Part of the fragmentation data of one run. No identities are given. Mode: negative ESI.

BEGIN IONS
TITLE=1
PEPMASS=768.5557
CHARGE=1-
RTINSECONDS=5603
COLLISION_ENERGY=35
283.309 36
305.313 100
478.251 1
480.411 9
484.317 1
700.584 5
707.810 1
END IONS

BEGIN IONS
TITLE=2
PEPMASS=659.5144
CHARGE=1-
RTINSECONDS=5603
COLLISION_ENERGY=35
255.291 6
269.165 1
296.065 3
347.428 1
362.994 1
377.288 3
403.457 8
416.397 2
417.806 2
421.353 67
431.149 3
449.431 31
458.356 2
459.433 15
515.367 1
570.550 39
582.659 1
588.459 100
591.206 3
596.706 3
599.782 3
613.488 7
615.307 7
617.351 2
623.849 2
637.543 5
641.366 4
642.438 2
END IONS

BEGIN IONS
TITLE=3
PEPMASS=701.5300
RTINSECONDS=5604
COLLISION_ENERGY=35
279.257 1
281.260 100
418.386 3
436.390 21
437.366 5
END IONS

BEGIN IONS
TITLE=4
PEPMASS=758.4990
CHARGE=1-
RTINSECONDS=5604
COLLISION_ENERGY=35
255.308 6
279.308 3
281.344 2
295.238 1
391.367 13
409.350 4
415.218 4
417.128 3
428.132 1
671.500 100
690.626 2
712.511 2
END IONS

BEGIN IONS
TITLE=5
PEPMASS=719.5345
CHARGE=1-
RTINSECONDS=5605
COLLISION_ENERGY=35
659.588 100
660.546 5
END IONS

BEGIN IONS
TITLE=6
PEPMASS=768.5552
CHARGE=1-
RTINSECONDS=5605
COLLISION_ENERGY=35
281.314 5
283.303 38
305.304 100
306.368 2
462.507 1
480.394 16
700.422 4
707.482 1
END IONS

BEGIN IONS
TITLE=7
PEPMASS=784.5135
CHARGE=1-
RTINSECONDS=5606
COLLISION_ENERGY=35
277.235 1
279.274 2
281.350 4
283.258 3
415.324 4
417.315 11
419.422 6
435.447 2
437.379 1
439.304 1
454.211 26
697.393 100
716.484 5
748.578 4
END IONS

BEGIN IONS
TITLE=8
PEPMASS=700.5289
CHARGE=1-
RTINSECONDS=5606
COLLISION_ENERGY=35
279.202 3
281.250 100
418.466 4
436.347 21
654.620 3
684.655 1
END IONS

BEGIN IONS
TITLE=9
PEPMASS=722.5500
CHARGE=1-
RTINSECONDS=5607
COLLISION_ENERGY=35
659.578 2
661.617 100
662.601 41
END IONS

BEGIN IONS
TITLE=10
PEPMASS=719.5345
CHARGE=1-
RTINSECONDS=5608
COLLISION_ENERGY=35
659.576 100
660.587 2
END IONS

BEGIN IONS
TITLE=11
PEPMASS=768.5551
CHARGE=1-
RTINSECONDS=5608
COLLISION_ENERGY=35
279.335 1
281.254 5
305.368 100
480.437 14
502.386 2
700.517 5
END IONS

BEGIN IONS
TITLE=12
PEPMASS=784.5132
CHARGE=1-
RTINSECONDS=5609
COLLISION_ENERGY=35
279.212 3
281.329 6
413.260 1
415.292 6
417.298 14
419.403 4
433.235 1
435.310 4
439.268 1
453.679 3
454.310 43
696.876 12
697.574 100
716.521 6
748.489 8
END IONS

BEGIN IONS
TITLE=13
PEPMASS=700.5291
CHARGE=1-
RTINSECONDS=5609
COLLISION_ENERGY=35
279.322 4
281.319 100
417.759 1
418.403 5
436.452 26
654.478 4
END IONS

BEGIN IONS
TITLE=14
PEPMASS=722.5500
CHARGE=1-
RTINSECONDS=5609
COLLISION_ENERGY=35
659.875 1
661.008 12
661.627 100
662.664 25
END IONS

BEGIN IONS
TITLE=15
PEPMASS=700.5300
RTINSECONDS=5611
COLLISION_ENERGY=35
279.284 4
281.268 100
418.353 6
436.389 29
654.541 3
683.705 2
END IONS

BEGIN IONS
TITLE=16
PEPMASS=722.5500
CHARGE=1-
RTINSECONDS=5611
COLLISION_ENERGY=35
661.583 100
662.598 33
END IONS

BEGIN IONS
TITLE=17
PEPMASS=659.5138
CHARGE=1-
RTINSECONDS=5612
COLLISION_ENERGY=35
241.118 6
261.302 5
292.038 5
403.293 6
421.453 100
431.424 12
438.146 5
444.227 8
449.452 55
458.190 15
459.293 55
483.244 4
502.989 5
532.968 10
555.432 8
562.670 5
570.754 48
574.544 8
579.501 6
588.607 86
605.457 6
613.145 20
622.644 5
623.288 9
629.208 7
641.679 15
642.295 4
650.178 4
END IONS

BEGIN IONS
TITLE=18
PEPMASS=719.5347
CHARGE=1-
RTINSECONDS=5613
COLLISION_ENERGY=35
660.563 100
661.618 70
END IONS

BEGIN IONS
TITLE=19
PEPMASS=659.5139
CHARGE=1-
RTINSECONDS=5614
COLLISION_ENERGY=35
255.024 4
265.241 5
295.228 3
332.329 4
345.161 2
403.444 3
421.324 75
429.331 3
438.967 6
449.403 70
454.237 7
459.035 7
465.234 5
511.207 4
570.477 50
574.374 2
585.186 3
587.738 9
588.685 100
591.693 12
613.263 13
615.751 10
621.035 3
623.379 3
626.504 3
627.736 2
641.210 7
642.214 10
END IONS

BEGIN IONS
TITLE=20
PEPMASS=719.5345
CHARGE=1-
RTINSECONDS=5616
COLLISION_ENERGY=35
660.553 100
661.606 22
END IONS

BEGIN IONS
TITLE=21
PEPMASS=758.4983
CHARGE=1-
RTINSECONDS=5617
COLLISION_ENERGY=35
255.276 4
391.319 15
409.353 6
415.279 5
433.271 2
435.447 1
671.523 100
690.651 4
END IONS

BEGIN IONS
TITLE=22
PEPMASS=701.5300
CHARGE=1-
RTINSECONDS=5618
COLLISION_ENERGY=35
281.311 100
418.385 4
419.438 2
436.370 19
437.441 4
END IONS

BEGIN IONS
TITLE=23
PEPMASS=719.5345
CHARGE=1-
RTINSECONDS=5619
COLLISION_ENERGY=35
660.547 100
661.600 70
END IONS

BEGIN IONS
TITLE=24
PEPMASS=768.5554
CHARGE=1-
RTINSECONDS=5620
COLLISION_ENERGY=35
283.320 35
284.354 10
305.271 100
306.302 23
307.310 13
308.309 4
462.540 2
480.239 15
481.479 5
486.472 1
502.461 2
700.494 1
701.635 3
END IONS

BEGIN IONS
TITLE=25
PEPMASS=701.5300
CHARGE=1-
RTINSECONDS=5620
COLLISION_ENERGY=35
255.293 2
281.292 100
418.411 6
436.326 21
437.420 5
END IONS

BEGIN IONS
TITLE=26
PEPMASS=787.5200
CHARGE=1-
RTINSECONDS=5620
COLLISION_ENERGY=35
279.300 4
281.115 5
289.986 2
391.336 9
413.120 5
416.346 3
416.997 4
418.129 8
419.289 4
420.305 8
436.407 3
437.194 4
439.303 5
454.549 6
456.354 20
457.267 17
635.693 5
659.453 6
698.479 23
699.565 100
700.502 38
718.260 6
719.354 18
727.329 30
733.911 4
749.921 4
751.418 5
770.030 4
END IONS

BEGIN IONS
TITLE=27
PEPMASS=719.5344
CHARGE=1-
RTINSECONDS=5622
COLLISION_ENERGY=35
659.597 100
END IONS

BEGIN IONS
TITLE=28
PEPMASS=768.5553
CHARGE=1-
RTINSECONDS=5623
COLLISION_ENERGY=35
281.239 2
283.303 33
305.263 100
306.268 25
307.333 10
308.285 2
462.483 1
478.321 2
480.427 16
481.380 3
700.862 2
701.632 3
END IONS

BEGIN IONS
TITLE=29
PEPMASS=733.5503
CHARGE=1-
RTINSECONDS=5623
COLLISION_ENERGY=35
645.441 3
646.088 1
646.756 1
673.560 100
END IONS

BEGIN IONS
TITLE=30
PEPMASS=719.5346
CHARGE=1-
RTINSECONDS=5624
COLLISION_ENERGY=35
659.577 100
END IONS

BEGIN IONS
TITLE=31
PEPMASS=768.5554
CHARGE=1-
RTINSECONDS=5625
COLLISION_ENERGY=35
261.290 1
283.242 44
305.297 100
306.294 32
307.371 13
308.281 2
462.506 1
463.527 1
478.333 2
480.322 20
481.548 7
502.477 2
701.670 4
END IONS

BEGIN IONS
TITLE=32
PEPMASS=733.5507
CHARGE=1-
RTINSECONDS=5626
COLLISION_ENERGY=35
645.382 4
646.471 2
673.585 100
END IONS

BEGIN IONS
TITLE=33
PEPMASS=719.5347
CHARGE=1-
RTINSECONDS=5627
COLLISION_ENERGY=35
659.574 100
END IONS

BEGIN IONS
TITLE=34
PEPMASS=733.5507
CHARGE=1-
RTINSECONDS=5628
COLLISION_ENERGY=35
645.503 4
646.349 3
672.678 5
673.612 100
END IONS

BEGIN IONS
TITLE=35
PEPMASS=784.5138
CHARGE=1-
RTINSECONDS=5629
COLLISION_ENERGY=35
279.328 3
281.353 6
283.323 2
415.289 4
416.362 2
417.285 12
418.423 4
419.337 7
435.453 3
437.174 1
454.256 3
697.451 100
698.525 43
716.569 5
717.587 2
END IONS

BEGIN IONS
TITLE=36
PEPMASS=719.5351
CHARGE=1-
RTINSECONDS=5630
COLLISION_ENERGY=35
652.868 1
659.671 100
660.617 94
661.490 3
END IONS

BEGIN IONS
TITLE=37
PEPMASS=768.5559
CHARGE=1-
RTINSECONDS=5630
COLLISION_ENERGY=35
279.294 1
283.313 38
305.312 100
306.248 1
478.473 1
480.306 15
502.492 2
700.589 4
END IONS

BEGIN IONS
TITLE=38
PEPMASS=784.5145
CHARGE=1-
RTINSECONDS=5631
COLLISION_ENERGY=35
278.340 1
279.286 4
282.354 2
283.339 4
413.257 1
414.791 1
415.423 4
416.254 1
417.384 13
418.245 4
419.333 4
435.339 4
436.322 2
437.410 1
454.180 1
697.428 100
698.529 70
716.375 4
717.496 3
END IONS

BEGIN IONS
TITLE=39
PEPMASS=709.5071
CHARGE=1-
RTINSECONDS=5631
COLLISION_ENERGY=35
387.398 2
648.476 3
649.482 2
659.648 100
END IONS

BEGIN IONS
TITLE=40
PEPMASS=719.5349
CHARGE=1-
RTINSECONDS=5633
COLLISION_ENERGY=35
659.602 100
660.518 2
END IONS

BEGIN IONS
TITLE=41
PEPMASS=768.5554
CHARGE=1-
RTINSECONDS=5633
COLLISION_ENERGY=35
261.198 1
281.318 3
283.274 37
305.264 100
307.265 14
480.476 13
700.471 9
707.468 1
END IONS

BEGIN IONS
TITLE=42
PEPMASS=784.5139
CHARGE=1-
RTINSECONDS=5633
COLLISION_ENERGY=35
277.190 1
279.254 2
281.264 6
283.334 2
413.246 2
415.250 5
417.358 16
419.316 7
435.425 3
437.343 2
454.234 2
697.384 100
698.058 2
716.521 4
END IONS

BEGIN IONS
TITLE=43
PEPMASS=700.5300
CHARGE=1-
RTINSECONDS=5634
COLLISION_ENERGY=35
279.268 5
281.316 100
418.417 3
436.332 26
END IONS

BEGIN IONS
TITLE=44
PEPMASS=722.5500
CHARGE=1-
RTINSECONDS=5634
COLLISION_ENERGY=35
659.793 2
661.591 100
662.653 27
END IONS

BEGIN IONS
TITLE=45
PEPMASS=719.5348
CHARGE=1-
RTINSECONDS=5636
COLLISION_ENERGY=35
659.583 100
660.606 2
END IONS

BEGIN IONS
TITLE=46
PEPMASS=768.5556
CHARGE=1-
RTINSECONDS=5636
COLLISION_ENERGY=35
283.290 40
303.375 1
305.356 100
480.483 16
502.500 1
663.615 1
664.338 1
700.628 5
END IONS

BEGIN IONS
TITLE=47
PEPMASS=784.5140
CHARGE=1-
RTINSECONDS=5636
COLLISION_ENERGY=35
281.298 6
413.344 1
415.189 5
417.376 11
419.295 5
433.505 1
435.374 4
437.346 2
454.306 3
697.382 100
716.321 3
716.951 1
END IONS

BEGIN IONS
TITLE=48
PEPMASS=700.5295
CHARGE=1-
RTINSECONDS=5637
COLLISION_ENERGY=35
255.250 2
279.202 5
280.197 4
281.259 100
418.457 5
436.430 30
462.506 1
685.886 1
END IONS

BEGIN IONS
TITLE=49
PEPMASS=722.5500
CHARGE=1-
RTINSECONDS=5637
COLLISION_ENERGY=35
661.608 100
662.622 20
END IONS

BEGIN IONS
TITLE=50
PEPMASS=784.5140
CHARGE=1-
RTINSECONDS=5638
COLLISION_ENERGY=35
279.244 3
281.291 6
415.360 4
417.291 11
419.387 3
435.467 3
437.465 2
454.275 2
697.494 100
716.469 2
END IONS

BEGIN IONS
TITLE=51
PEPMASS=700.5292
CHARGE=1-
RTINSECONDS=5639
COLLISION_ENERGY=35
279.280 4
281.271 100
281.873 1
418.425 6
436.394 20
END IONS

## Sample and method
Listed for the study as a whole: food metagenome, blank sample
Instrument: LTQ-FT (Thermo Fisher Scientific)
Sample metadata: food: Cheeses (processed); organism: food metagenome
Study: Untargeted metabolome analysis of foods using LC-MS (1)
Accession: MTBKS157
